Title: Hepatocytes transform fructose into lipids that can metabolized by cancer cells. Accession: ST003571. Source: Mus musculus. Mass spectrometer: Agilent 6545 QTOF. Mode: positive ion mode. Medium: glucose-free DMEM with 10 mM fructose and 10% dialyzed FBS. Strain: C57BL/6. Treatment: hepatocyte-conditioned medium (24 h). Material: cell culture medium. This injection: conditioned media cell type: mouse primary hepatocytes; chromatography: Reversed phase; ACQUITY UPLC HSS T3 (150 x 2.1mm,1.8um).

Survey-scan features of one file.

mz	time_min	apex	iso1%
783.6	21.89	4.5e2	-
288.9	21.92	4.1e2	-
892.5	21.94	3.7e2	-
936.6	21.99	3.4e2	-
217.0	22.06	4.4e2	-
304.3	22.06	2.4e2	-
937.3	22.07	4.4e2	-
288.9	22.07	3.6e2	-
744.5	22.07	2.5e2	-
369.4	22.09	3.9e2	-
304.3	22.14	3.3e2	-
216.9	22.17	4.4e2	-
659.5	22.19	4.0e2	-
288.9	22.22	3.4e2	-
936.6	22.22	3.3e2	-
725.7	22.22	2.9e2	-
304.3	22.25	3.6e2	-
760.5	22.27	4.4e2	-
792.6	22.28	3.4e2	-
892.5	22.28	3.3e2	-
748.5	22.30	3.7e2	-
680.6	22.32	5.4e2	-
216.9	22.36	4.0e2	-
744.5	22.40	3.2e2	-
304.3	22.43	2.9e2	-
716.4	22.44	4.5e2	-
792.6	22.47	4.0e2	-
663.6	22.50	3.9e2	-
738.7	22.50	2.6e2	-
765.7	22.52	4.9e2	-
295.2	22.52	3.7e2	-
216.9	22.54	3.3e2	-
440.4	22.56	4.1e2	-
284.3	22.60	4.1e2	-
690.6	22.60	3.6e2	-
369.4	22.61	5.2e2	-
257.2	22.65	2.6e2	-
936.6	22.66	2.9e2	-
484.4	22.69	4.5e2	-
225.2	22.72	3.6e2	-
